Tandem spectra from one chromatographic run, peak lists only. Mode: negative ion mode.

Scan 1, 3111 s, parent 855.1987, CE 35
485.3815 20
547.1939 15
591.1324 100
609.3644 12
621.2508 16
623.1691 19
651.1728 16
675.1238 21
678.2922 14
681.1977 61
699.2274 54
747.2313 12
765.3128 18
766.7834 18
811.0628 88
823.3599 16
836.5557 21
837.3354 18

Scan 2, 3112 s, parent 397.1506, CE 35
178.0410 4
193.0414 16
235.1140 100
253.1739 5
273.1741 2
299.0938 3
337.0981 8
353.2348 22
356.2935 4
361.4240 9
369.0697 9
378.2709 6
379.1982 7
380.2243 4
381.2852 2
382.2194 8
383.3985 3

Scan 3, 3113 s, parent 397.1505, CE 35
177.8902 12
193.2391 39
197.1179 8
235.1969 100
271.2747 9
295.3390 12
299.1373 13
308.1237 11
323.2359 8
327.1716 11
337.2344 7
339.1941 11
353.0825 5
354.2011 11
367.9124 6
370.0397 7
378.8993 54
382.2450 13

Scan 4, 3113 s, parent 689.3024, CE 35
337.1550 3
355.1252 1
525.4363 2
526.4265 7
527.5829 1
589.2939 100
629.2212 2
645.2706 1
647.1807 2
657.2574 2

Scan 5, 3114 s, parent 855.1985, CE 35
591.3503 100
592.3508 75
620.8879 25
623.1816 31
681.2760 54
682.1741 76
694.0934 49
699.3435 75
700.2776 49
794.6043 50
808.4938 24
810.4154 40
811.1514 31
812.2925 67
819.6039 24
834.3137 47
838.3552 40
839.6815 25

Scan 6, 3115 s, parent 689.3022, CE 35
337.0926 3
355.2677 2
525.3443 3
526.4240 8
527.4601 2
589.2940 100
607.2522 1
629.2414 1
645.3109 1
647.2927 2
657.3401 2
671.3355 1

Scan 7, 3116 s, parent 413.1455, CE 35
179.0675 11
194.0864 16
209.1376 100
268.0051 10
269.2254 5
291.2661 1
311.2568 2
331.1316 1
353.3044 1
354.7169 4
369.1792 2
390.8469 2

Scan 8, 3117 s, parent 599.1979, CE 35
199.0372 13
200.1190 6
241.0746 2
285.0718 10
286.1727 5
373.0292 3
374.1569 3
399.1340 56
400.2172 57
417.0888 10
418.1435 11
467.1590 2
468.2320 2
540.3704 2
555.2735 34
556.2526 100
581.4539 4
582.1933 20

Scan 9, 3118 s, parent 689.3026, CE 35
337.1461 3
355.0260 2
508.4883 1
526.2842 9
527.4319 2
589.2954 100
629.3367 2
647.2518 3
657.1287 2
671.1136 1

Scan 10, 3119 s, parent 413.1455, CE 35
161.1535 1
179.0127 10
194.0680 18
209.0906 100
268.0576 4
269.1585 4
311.1433 1
368.7361 1
383.1093 2

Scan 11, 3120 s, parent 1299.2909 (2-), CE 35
425.3961 22
544.9601 49
566.3889 22
605.4155 98
763.9890 34
803.8826 24
887.3969 22
895.2352 37
993.1750 28
1122.4244 53
1139.7277 42
1170.6680 22
1175.3107 71
1212.4545 34
1248.5923 100
1254.2231 74
1280.4653 23
1281.3613 26

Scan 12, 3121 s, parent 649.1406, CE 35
417.1513 15
457.5421 13
474.3372 27
475.4794 100
505.3082 37
519.3322 10
537.3215 8
561.3624 10
588.7921 25
589.5635 19
590.7936 19
591.5439 6
607.3756 21
609.4802 10
629.1696 11
632.2458 39
633.1835 39
636.1840 7

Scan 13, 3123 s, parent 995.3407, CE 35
563.3998 51
818.8347 11
819.4446 22
832.4696 45
833.2760 100
891.3894 16
904.9741 34
918.9965 22
934.3722 30
950.9663 41
952.6765 34

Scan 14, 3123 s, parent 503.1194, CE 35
283.1130 2
284.0721 6
285.0693 5
297.1063 1
298.2814 11
299.1030 25
300.0863 25
313.0298 1
314.0750 2
341.0649 2
342.1372 2
429.2452 1
443.1087 4
444.1812 13
488.1289 23
489.1741 100
490.2124 2

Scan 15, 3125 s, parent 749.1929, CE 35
300.1047 13
523.1608 4
525.1954 3
537.4092 4
573.3580 6
587.1234 6
605.1879 4
647.1904 21
661.1169 26
663.1387 3
687.1210 12
701.2326 8
702.0049 5
702.9982 15
705.0219 100
719.3666 6
730.3882 4
731.2858 15

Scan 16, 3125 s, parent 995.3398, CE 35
563.2424 17
654.2153 15
819.1858 18
819.8264 47
874.8556 15
951.3480 12
963.3032 10
976.6245 26
977.2845 100

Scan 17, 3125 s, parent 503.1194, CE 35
283.1016 2
284.0846 10
285.1380 6
297.2068 2
298.0668 10
299.0841 37
300.1393 26
313.1714 2
314.1706 1
341.1407 2
342.2020 2
428.2307 2
429.1154 3
443.1544 9
444.1889 13
488.1655 54
489.1529 100
490.2230 2

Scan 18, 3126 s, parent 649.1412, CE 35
472.1698 10
473.3569 41
503.2017 9
519.2650 6
545.3996 4
571.3868 4
586.6068 4
587.4585 20
588.2001 77
589.1835 100
603.3938 4
604.3183 11
605.1735 45
606.2286 38
607.2169 47
613.3243 8
630.2062 20
631.3364 40

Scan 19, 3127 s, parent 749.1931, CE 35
300.1115 7
523.3816 3
573.3188 2
587.3177 5
605.2650 2
647.2233 14
661.1545 31
661.8877 2
687.1317 13
688.3209 2
701.2128 5
702.6047 3
703.2424 5
704.5926 20
705.1964 100
719.1749 3
730.2385 2
731.3839 8

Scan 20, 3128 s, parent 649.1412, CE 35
313.0607 7
314.1464 9
417.1537 5
473.2454 100
474.3609 24
487.5692 8
499.9216 10
503.1911 10
587.4517 6
589.3217 32
590.2445 55
603.5752 5
606.1880 34
607.2075 17
608.2064 38
614.2297 7
631.3234 45
632.2983 36

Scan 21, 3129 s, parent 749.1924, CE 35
300.2203 3
569.2925 1
570.3140 1
587.3103 4
605.2628 2
606.2464 1
647.1915 9
661.1825 30
687.0943 12
701.1920 3
701.9557 1
703.1590 3
705.0790 100
718.2684 1
730.2241 2
731.2352 5

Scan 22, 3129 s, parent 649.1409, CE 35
427.0143 2
472.2789 8
473.4199 22
487.1779 2
503.2218 7
571.6672 2
587.1588 10
588.2953 30
589.2180 100
604.2903 2
605.3000 9
606.2740 11
607.2079 44
612.2510 2
613.3066 3
626.8442 2
630.3323 6
631.2811 19

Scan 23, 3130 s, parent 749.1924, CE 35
537.2217 15
545.0573 20
573.3891 28
574.3735 17
606.4003 17
647.3831 17
662.0483 12
664.2910 13
688.2565 19
699.6471 19
701.2950 20
702.2868 40
703.9021 37
705.3954 57
706.2145 100
720.3064 13
731.5836 56
732.4600 42

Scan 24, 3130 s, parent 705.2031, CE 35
587.2007 22
605.1648 9
606.2017 2
619.2227 1
647.2559 20
659.0853 6
661.1127 100
673.1507 1
687.1917 34

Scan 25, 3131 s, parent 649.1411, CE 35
471.9502 5
473.4162 21
487.4958 1
503.2531 2
587.1885 6
588.3139 19
589.2443 100
604.3719 1
605.6459 6
606.6563 6
607.3030 43
612.9917 2
630.4286 5
631.2641 15

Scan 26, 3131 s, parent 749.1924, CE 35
269.2919 16
485.9398 14
559.2048 13
573.5120 32
605.4538 13
661.7874 19
664.3800 25
687.3657 45
689.5095 18
690.3584 15
702.1960 36
704.0851 53
705.7265 95
706.6938 13
718.3745 24
720.0223 17
731.8069 39
732.4848 100

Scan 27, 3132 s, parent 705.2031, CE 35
587.2105 22
605.2259 8
647.2206 13
659.2357 3
661.1479 100
687.2159 33

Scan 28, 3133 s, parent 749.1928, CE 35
493.2960 38
521.5163 34
522.7772 68
569.4421 33
573.3531 55
586.2231 40
600.4296 34
605.5648 36
609.5604 38
612.6561 54
635.2446 37
659.2361 45
669.5593 51
689.2353 58
701.1039 41
705.5150 93
731.1796 100
732.3798 58

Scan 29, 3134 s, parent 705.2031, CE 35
587.2222 19
605.1844 7
647.2545 8
659.1987 2
661.1317 100
687.1472 34

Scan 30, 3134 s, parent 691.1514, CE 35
259.2260 5
355.2172 3
482.2448 3
515.3110 6
531.3028 3
532.2197 7
587.0980 3
589.3393 25
590.3079 100
591.2713 16
630.2254 4
647.3413 5
648.3768 5
649.1899 5
658.3036 17
659.3976 4
661.2783 3
673.3802 9

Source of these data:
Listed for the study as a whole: Petroselinum crispum, blank sample
Instrument: LTQ-FT (Thermo Fisher Scientific)
Run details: cultivar: Paramount; tissue: shoot; organism: Petroselinum crispum
Dataset: LC-MS analysis of parsley
